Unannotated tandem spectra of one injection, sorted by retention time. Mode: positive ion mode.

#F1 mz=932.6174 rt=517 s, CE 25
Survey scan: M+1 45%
m/z,intensity
81.070,41
83.086,21
85.102,25
91.054,30
95.086,53
97.101,25
105.070,23
109.101,27
119.086,37
133.101,28
203.179,54
269.225,24
341.304,466
395.315,23
627.534,999

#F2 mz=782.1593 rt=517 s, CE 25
m/z,intensity
86.097,42
125.000,20
184.073,999

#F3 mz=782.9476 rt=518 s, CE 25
m/z,intensity
86.097,46
125.000,24
184.073,999

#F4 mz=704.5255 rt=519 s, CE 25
m/z,intensity
86.097,37
184.073,999
185.076,146
575.502,185

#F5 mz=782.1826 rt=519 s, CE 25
m/z,intensity
86.097,44
184.073,999

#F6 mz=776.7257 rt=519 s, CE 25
m/z,intensity
110.945,121
159.023,101
184.073,999
222.023,87
301.209,151
321.008,113
385.195,100
507.134,108
635.497,283

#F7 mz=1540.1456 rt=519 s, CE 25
m/z,intensity
86.097,37
184.073,999
758.568,110
782.568,114
1540.129,43

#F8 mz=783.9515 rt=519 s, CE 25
m/z,intensity
86.097,40
125.000,25
184.073,999
185.076,130

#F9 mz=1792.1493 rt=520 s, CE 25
m/z,intensity
81.070,46
85.101,21
91.055,34
95.086,43
97.101,30
109.101,21
119.086,43
121.101,26
133.101,26
203.179,62
267.270,23
269.226,39
341.304,444
342.307,145
627.534,999
628.537,775

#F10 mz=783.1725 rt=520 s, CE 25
m/z,intensity
86.097,42
125.000,22
184.073,999
185.076,111

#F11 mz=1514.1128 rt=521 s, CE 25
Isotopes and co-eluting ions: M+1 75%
m/z,intensity
86.097,38
184.073,999
732.553,129
782.568,125
1514.113,57

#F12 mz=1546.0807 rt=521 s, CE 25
m/z,intensity
86.097,30
184.073,999
782.567,265

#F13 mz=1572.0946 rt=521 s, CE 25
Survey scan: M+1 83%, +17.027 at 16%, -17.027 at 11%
m/z,intensity
86.097,32
184.073,999
808.583,191

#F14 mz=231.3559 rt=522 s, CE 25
m/z,intensity
80.725,596
133.542,708
155.681,609
229.423,999

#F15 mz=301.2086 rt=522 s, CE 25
m/z,intensity
144.907,999
175.129,769

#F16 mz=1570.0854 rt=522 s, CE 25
m/z,intensity
86.097,38
184.073,999
185.076,29
806.567,224

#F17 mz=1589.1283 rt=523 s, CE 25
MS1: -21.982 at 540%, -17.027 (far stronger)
m/z,intensity
86.097,44
184.073,999
185.076,53
782.567,68
783.571,55
806.567,56
807.570,60
1589.133,33

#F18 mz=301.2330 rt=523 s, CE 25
m/z,intensity
99.097,999
105.034,970
210.900,982

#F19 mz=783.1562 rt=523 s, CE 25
m/z,intensity
86.097,51
125.000,25
184.073,999
185.076,67

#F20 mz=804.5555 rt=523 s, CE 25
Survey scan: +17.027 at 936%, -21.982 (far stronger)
m/z,intensity
79.054,22
81.069,36
86.097,160
91.053,30
93.070,27
95.086,41
109.100,22
119.084,22
121.101,23
146.981,319
184.073,342
313.273,60
489.239,29
599.502,86
621.484,999
649.518,500
745.476,420
804.550,375

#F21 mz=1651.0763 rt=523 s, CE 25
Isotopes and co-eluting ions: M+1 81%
m/z,intensity
79.055,21
81.070,36
91.054,31
93.070,25
95.086,41
109.101,27
119.085,21
131.085,27
239.236,28
313.273,39
354.278,23
623.502,999
624.505,816

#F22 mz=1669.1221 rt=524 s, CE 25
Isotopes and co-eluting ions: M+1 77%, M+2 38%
m/z,intensity
86.097,33
125.000,22
184.073,999
782.567,204

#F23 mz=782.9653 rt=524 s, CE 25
m/z,intensity
86.097,42
125.000,21
184.073,999

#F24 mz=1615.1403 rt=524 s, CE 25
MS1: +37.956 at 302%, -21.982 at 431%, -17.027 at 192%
m/z,intensity
86.097,42
184.073,999
185.076,57
806.567,44
807.571,45
808.583,49
809.587,45
1615.146,30

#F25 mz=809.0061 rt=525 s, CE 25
m/z,intensity
86.097,42
125.000,22
184.073,999
185.076,23

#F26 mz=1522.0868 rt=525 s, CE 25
m/z,intensity
86.097,28
184.073,999
732.553,26
758.567,219

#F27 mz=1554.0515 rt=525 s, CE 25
m/z,intensity
79.055,39
81.070,61
91.054,56
93.070,49
95.086,72
105.070,35
109.101,41
119.085,38
121.101,37
131.085,47
145.101,33
313.272,35
339.288,40
354.278,42
623.502,947
624.505,798
649.517,999
650.520,919

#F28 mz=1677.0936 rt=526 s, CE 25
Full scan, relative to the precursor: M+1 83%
m/z,intensity
95.086,22
265.252,22
339.288,27
649.517,999

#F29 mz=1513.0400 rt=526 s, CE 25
m/z,intensity
81.070,20
95.086,24
184.073,69
313.273,27
623.502,999

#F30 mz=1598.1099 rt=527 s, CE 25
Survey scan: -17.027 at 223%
m/z,intensity
86.097,35
184.073,999
808.583,216

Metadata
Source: Mus musculus
Mass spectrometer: Thermo Q Exactive Plus Orbitrap
Study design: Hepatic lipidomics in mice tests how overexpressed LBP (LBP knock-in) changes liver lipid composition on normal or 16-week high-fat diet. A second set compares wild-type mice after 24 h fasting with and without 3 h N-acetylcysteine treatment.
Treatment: 24 h fasting, no NAC
Material: liver
Method: positive mode, reversed phase C18
Genotype: wild type
Sample: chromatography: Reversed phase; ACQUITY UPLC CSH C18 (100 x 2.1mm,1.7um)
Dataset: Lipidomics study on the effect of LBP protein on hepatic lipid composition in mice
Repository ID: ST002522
